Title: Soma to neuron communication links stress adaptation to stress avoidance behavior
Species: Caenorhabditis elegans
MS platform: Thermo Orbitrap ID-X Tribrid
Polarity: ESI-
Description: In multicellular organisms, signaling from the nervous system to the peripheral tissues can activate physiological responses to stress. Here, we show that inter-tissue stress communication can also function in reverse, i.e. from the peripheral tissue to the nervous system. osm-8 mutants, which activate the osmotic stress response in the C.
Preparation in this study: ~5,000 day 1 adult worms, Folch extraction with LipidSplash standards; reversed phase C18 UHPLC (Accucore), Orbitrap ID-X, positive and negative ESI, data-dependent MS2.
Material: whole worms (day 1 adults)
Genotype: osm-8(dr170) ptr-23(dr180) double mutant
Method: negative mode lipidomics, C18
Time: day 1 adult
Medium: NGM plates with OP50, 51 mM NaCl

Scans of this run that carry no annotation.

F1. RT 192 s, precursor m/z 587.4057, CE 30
strong (>30%): 288.2925 513.3693
medium (5-30%): 224.0694 289.2960
weak (<5%): 242.0803 514.3721

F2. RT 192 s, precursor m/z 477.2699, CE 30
strong (>30%): 281.2487
weak (<5%): 214.0486

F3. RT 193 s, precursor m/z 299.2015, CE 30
strong (>30%): 299.2019
medium (5-30%): 59.0138 87.0090 217.0031
weak (<5%): 99.0457 123.0906 184.0828

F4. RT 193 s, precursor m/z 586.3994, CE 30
strong (>30%): 288.2924 513.3693
medium (5-30%): 224.0690 287.2862 512.3621
weak (<5%): 242.0810

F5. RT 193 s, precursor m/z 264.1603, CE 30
strong (>30%): 264.1599
medium (5-30%): 82.9176 109.0516 171.8026

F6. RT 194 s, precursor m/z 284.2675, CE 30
strong (>30%): 284.2671
medium (5-30%): 77.9259 87.0086 267.1973 278.1924

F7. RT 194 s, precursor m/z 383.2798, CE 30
strong (>30%): 59.0140 159.0853 163.8850 383.2766

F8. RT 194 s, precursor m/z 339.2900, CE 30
strong (>30%): 339.2927
medium (5-30%): 79.1043 98.9843

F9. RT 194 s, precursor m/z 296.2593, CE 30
strong (>30%): 296.2653

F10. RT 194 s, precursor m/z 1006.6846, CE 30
strong (>30%): 281.2485
medium (5-30%): 282.2536 478.2937
weak (<5%): 214.0483 479.2967

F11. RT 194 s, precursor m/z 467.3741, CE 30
strong (>30%): 467.3778
medium (5-30%): 59.0142 61.9885 87.9083 129.0251 350.9922

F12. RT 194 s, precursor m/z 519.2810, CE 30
strong (>30%): 57.0343 59.0138 113.0612 187.8403 195.7904

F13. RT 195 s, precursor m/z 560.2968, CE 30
strong (>30%): 281.2485
medium (5-30%): 282.2523 478.2928
weak (<5%): 281.2091 347.8072

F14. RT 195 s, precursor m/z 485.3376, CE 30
strong (>30%): 288.2927
medium (5-30%): 59.0139 289.2953 485.3440
weak (<5%): 87.0090 118.9958 181.1553 331.3561

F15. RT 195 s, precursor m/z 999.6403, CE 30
strong (>30%): 281.2486
medium (5-30%): 478.2935
weak (<5%): 117.0165 247.2671 282.2519 669.3274

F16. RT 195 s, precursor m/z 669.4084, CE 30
strong (>30%): 141.0169
medium (5-30%): 288.2931
weak (<5%): 128.1885 166.7243 513.3632

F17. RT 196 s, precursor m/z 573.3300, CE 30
strong (>30%): 281.2489 288.2911 513.3708
medium (5-30%): 61.9885 96.9333 288.3245 324.0843 573.3225

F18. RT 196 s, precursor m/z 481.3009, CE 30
strong (>30%): 59.0139 135.9553 149.1718 282.2525 283.2559 284.2586

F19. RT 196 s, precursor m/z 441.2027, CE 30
strong (>30%): 441.2035
weak (<5%): 59.0138 384.1360 396.3020 425.0746

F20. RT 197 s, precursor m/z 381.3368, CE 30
strong (>30%): 91.0219 159.0847 381.3407
weak (<5%): 74.9909 83.9802 299.2026 365.1099

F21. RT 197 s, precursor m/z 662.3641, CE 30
strong (>30%): 141.0169
medium (5-30%): 160.8685 579.0970 612.8734

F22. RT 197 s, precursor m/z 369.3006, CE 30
strong (>30%): 59.0139 108.1119 306.9271

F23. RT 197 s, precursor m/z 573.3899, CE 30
strong (>30%): 288.2926 513.3710
medium (5-30%): 180.9864 196.8960 224.0695 281.2505 289.0490 404.0678 434.9244 514.3704

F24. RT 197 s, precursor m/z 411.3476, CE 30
strong (>30%): 59.0138
medium (5-30%): 188.8919

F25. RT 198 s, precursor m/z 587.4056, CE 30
strong (>30%): 288.2925 513.3692
medium (5-30%): 224.0693 289.2958
weak (<5%): 242.0799 514.3726

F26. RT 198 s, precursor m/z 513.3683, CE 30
strong (>30%): 288.2926
medium (5-30%): 224.0692 513.3705
weak (<5%): 242.0800 289.2965

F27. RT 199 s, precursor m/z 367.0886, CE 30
strong (>30%): 367.0889
medium (5-30%): 217.8885 323.2985 351.0586

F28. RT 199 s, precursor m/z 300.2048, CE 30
strong (>30%): 300.2057
medium (5-30%): 59.0139 85.1159 101.0850

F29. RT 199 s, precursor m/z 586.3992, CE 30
strong (>30%): 288.2926 513.3697
medium (5-30%): 224.0693 287.2862 512.3635
weak (<5%): 242.0797

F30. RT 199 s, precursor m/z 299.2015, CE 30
strong (>30%): 299.2023
weak (<5%): 59.0139 87.0088 117.9141 123.0166 217.0036 240.9530
